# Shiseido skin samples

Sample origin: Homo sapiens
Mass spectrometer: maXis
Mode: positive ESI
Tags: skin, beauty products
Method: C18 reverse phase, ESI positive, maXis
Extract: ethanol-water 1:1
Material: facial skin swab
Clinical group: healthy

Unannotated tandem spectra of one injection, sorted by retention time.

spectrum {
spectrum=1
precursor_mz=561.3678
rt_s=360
89.061=7 / 322.885=8 / 357.723=8 / 357.857=7 / 434.989=8
494.820=10 / 498.318=8 / 526.788=9 / 550.645=8 / 561.360=100
}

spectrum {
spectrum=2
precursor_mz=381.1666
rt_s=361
241.149=25 / 243.162=47 / 259.157=21 / 261.173=25 / 279.188=14
301.204=100 / 319.218=99 / 322.310=32 / 361.864=14 / 363.151=36
}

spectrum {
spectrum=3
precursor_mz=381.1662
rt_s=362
241.149=18 / 243.162=14 / 261.172=21 / 279.186=15 / 283.196=10
301.205=52 / 319.211=18 / 322.310=24 / 363.156=20 / 381.162=100
}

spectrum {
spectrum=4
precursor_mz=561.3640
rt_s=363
208.890=10 / 293.207=6 / 324.878=10 / 349.900=9 / 361.179=7
427.844=8 / 443.274=8 / 467.836=6 / 472.825=7 / 561.363=100
}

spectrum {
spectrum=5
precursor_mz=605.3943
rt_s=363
189.161=8 / 227.197=7 / 259.085=7 / 371.679=7 / 371.876=8
382.880=8 / 411.953=7 / 459.498=7 / 550.559=7 / 605.387=100
}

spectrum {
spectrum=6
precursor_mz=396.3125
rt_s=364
136.927=11 / 225.152=15 / 296.292=19 / 308.380=10 / 319.222=8
336.886=8 / 348.988=10 / 363.159=15 / 381.165=58 / 396.308=100
}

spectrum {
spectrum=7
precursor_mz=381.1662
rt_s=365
225.154=16 / 259.157=15 / 262.175=16 / 301.206=25 / 307.840=14
322.310=18 / 345.852=14 / 351.888=17 / 379.253=15 / 381.163=100
}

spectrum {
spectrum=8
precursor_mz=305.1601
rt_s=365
193.154=6 / 194.877=5 / 213.882=16 / 216.114=9 / 286.928=8
287.147=7 / 288.920=6 / 303.190=12 / 305.158=100
}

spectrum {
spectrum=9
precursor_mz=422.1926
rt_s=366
85.103=28 / 224.891=32 / 233.110=28 / 261.173=30 / 269.919=33
322.311=100 / 341.263=31 / 381.165=29 / 399.166=72 / 403.197=38
}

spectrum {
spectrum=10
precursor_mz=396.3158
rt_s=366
185.077=19 / 232.937=24 / 233.896=24 / 296.302=19 / 301.208=47
301.902=26 / 319.218=41 / 325.859=25 / 381.159=100 / 386.018=18
}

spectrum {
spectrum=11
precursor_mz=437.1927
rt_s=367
222.976=5 / 277.005=7 / 365.146=9 / 383.156=9 / 401.163=8
415.010=7 / 415.865=5 / 419.178=61 / 420.179=13 / 437.189=100
}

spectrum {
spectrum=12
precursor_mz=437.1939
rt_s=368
222.979=4 / 258.990=6 / 277.003=4 / 365.147=12 / 375.236=3
383.162=12 / 401.163=10 / 419.176=61 / 420.183=18 / 437.188=100
}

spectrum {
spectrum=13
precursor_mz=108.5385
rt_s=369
88.022=70 / 91.029=82 / 97.029=100
}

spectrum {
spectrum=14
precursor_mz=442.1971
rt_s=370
277.003=19 / 365.148=19 / 372.843=15 / 381.273=20 / 383.164=18
401.165=31 / 419.179=39 / 420.185=22 / 437.192=100 / 442.197=57
}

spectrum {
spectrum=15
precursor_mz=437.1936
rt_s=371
258.996=5 / 261.175=4 / 277.001=4 / 365.143=11 / 383.159=8
401.164=17 / 419.176=100 / 420.182=15 / 424.016=4 / 437.189=80
}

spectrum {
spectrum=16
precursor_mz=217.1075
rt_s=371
175.980=100
}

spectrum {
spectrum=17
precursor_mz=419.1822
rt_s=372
222.973=8 / 319.054=9 / 365.151=22 / 366.152=10 / 381.188=8
383.155=21 / 395.182=9 / 397.477=8 / 401.175=16 / 419.177=100
}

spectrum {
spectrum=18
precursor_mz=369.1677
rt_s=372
154.936=72 / 190.954=98 / 192.953=100 / 203.952=57 / 273.889=53
275.898=56 / 283.262=77 / 290.896=81 / 367.261=67 / 367.375=64
}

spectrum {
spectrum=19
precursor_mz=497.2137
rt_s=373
174.939=30 / 239.090=15 / 264.878=12 / 272.957=28 / 290.982=16
293.126=14 / 320.915=15 / 323.081=21 / 327.893=12 / 497.209=100
}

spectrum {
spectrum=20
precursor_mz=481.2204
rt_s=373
209.044=74 / 223.089=83 / 305.209=100 / 375.246=65 / 419.183=81
419.270=98 / 457.728=61 / 462.017=66 / 464.879=80 / 478.294=73
}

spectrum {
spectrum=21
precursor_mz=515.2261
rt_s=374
210.957=15 / 254.945=12 / 275.117=32 / 290.969=18 / 293.129=50
385.081=22 / 479.206=12 / 497.207=100 / 498.211=21 / 515.220=74
}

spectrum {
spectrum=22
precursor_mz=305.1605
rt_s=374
122.072=5 / 219.035=7 / 293.135=8 / 303.137=16 / 303.171=2
305.157=100
}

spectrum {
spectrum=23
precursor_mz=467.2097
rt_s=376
121.064=11 / 198.959=21 / 242.953=14 / 311.091=20 / 355.081=14
356.083=14 / 413.998=13 / 419.343=11 / 428.835=13 / 467.204=100
}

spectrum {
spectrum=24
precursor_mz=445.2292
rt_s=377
202.963=48 / 220.974=100 / 315.088=27 / 333.101=89 / 334.105=16
345.327=16 / 395.844=17 / 400.828=16 / 401.167=20 / 443.293=17
}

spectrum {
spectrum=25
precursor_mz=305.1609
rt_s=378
240.972=6 / 248.940=9 / 284.166=10 / 305.161=100
}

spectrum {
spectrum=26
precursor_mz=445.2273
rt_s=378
129.053=38 / 259.984=35 / 262.920=48 / 364.788=50 / 388.842=41
408.004=35 / 420.254=46 / 433.044=39 / 443.305=100 / 445.231=79
}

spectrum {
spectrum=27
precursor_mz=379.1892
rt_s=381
140.037=66 / 279.204=61 / 297.205=29 / 303.376=27 / 308.905=35
321.888=25 / 330.391=39 / 343.169=29 / 373.213=35 / 379.190=100
}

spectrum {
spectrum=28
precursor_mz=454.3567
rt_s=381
202.952=40 / 254.874=34 / 267.848=40 / 305.835=40 / 415.499=47
426.842=34 / 433.843=38 / 434.227=48 / 435.847=39 / 454.358=100
}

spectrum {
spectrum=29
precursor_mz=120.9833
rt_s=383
84.961=100 / 102.972=48 / 120.982=17
}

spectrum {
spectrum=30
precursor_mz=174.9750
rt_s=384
111.894=2 / 130.044=8 / 133.982=11 / 138.951=12 / 156.966=11
157.049=6 / 174.976=100
}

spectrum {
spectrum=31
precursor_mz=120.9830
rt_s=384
84.960=100 / 85.959=8 / 97.996=7 / 102.971=11 / 120.985=43
}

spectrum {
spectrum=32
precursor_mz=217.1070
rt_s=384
121.100=8 / 149.017=9 / 157.028=5 / 158.092=9 / 168.926=3
174.032=6 / 217.107=100
}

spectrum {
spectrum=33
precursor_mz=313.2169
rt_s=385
109.105=37 / 162.979=14 / 182.126=60 / 253.028=52 / 283.909=100
290.898=40 / 297.241=77
}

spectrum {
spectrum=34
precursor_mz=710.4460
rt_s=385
133.088=26 / 275.093=21 / 288.147=22 / 691.891=23 / 701.882=22
707.382=31 / 707.963=23 / 708.366=37 / 708.768=22 / 710.444=100
}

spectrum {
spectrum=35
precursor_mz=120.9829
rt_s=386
84.960=100 / 102.973=20 / 120.982=56
}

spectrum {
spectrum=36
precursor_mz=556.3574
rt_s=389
133.086=4 / 190.049=2 / 196.085=4 / 263.100=2 / 539.412=2
553.331=5 / 553.845=6 / 554.338=3 / 554.380=3 / 556.350=100
}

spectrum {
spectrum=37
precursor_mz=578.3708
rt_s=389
207.055=8 / 265.165=8 / 340.214=7 / 414.771=7 / 490.991=7
521.310=7 / 565.738=7 / 575.365=16 / 576.420=16 / 578.363=100
}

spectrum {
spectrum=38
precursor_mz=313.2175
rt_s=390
95.085=87 / 125.136=41 / 226.090=48 / 253.150=55 / 254.879=95
270.151=40 / 294.912=55 / 299.680=45 / 300.905=100 / 311.225=55
}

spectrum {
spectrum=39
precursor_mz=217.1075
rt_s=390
168.101=11 / 173.111=9 / 183.115=10 / 185.117=10 / 188.974=10
194.947=9 / 195.114=9 / 196.019=10 / 215.111=11 / 217.106=100
}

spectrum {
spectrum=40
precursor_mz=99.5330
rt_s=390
79.019=34 / 87.999=26 / 88.023=100 / 97.030=70 / 98.031=28
}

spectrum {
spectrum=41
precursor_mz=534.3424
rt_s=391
233.074=9 / 235.906=7 / 280.927=8 / 294.113=8 / 344.847=8
379.344=7 / 389.853=8 / 442.725=8 / 531.394=10 / 534.335=100
}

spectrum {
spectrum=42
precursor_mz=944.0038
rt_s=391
309.276=12 / 525.308=11 / 682.749=10 / 806.709=18 / 826.535=13
850.174=12 / 878.122=11 / 879.417=14 / 898.676=12 / 944.000=100
}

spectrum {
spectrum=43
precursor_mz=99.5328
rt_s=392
88.024=36 / 90.529=19 / 97.028=29 / 99.530=100
}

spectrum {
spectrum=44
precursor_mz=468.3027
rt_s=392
177.112=10 / 233.067=8 / 234.045=5 / 283.174=10 / 321.882=6
451.218=4 / 465.288=22 / 465.786=12 / 466.294=11 / 468.297=100
}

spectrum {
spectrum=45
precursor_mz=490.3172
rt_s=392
237.032=100 / 241.943=33 / 252.124=36 / 326.307=39 / 356.336=34
428.849=30 / 434.976=40 / 435.193=38 / 461.277=31 / 488.353=77
}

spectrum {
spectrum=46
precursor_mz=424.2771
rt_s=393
135.101=5 / 188.105=5 / 267.163=5 / 324.324=12 / 368.873=5
373.693=5 / 378.396=5 / 421.760=14 / 422.263=15 / 424.272=100
}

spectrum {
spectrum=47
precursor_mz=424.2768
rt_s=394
184.139=48 / 218.946=54 / 225.863=53 / 324.332=89 / 327.887=69
343.166=48 / 358.188=56 / 390.354=55 / 416.690=63 / 421.767=100
}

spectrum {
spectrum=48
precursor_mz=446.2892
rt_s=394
253.213=21 / 262.925=18 / 271.926=21 / 291.840=20 / 313.200=17
424.299=19 / 425.510=17 / 443.346=25 / 443.762=28 / 446.289=100
}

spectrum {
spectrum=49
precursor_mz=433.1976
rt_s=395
227.975=6 / 235.207=6 / 277.000=13 / 379.162=12 / 397.177=17
398.171=9 / 415.183=24 / 415.406=6 / 431.527=8 / 433.191=100
}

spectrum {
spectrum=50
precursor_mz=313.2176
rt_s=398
117.996=3 / 204.929=4 / 215.924=3 / 257.887=3 / 283.147=3
289.195=4 / 307.877=4 / 311.202=15 / 311.258=3 / 313.213=100
}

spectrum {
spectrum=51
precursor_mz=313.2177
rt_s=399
157.084=4 / 178.941=3 / 194.906=4 / 226.864=6 / 258.895=4
275.920=3 / 301.899=4 / 311.357=3 / 311.702=4 / 313.214=100
}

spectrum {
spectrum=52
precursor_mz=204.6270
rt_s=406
81.068=28 / 95.084=34 / 106.954=8 / 137.132=40 / 149.016=36
167.025=88 / 167.195=7 / 190.114=27 / 193.116=100
}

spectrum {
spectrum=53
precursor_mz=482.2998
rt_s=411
227.128=13 / 289.026=18 / 301.899=13 / 309.153=14 / 328.700=14
379.839=13 / 388.190=14 / 423.471=13 / 450.276=13 / 482.295=100
}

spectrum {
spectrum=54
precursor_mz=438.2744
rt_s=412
133.040=23 / 212.920=17 / 261.133=23 / 307.039=17 / 323.877=20
332.396=21 / 350.210=20 / 421.185=33 / 435.764=22 / 438.269=100
}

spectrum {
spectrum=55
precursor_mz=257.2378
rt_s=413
90.093=8 / 182.158=6 / 210.187=8 / 224.201=16 / 225.209=100
225.249=6 / 238.226=8 / 241.222=15 / 252.230=13 / 254.233=5
}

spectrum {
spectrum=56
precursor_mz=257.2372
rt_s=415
90.092=32 / 161.135=8 / 177.166=10 / 210.180=8 / 225.206=100
235.141=15 / 238.217=9 / 241.222=22 / 241.729=9 / 252.232=8
}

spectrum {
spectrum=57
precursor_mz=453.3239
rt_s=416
140.069=11 / 141.091=10 / 157.119=10 / 252.163=12 / 261.184=11
301.046=10 / 397.180=11 / 415.316=13 / 442.839=11 / 453.321=100
}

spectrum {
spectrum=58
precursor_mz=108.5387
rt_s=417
79.017=37 / 90.391=11 / 90.528=30 / 97.030=59 / 98.262=9
99.533=100
}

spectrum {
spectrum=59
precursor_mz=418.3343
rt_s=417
224.999=6 / 291.911=6 / 311.869=5 / 322.391=9 / 325.875=5
332.889=5 / 368.873=6 / 401.345=8 / 416.776=7 / 418.330=100
}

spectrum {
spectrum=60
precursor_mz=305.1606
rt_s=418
125.099=6 / 136.009=6 / 251.233=5 / 257.225=6 / 283.158=6
285.174=11 / 286.174=4 / 287.181=4 / 303.183=39 / 305.159=100
}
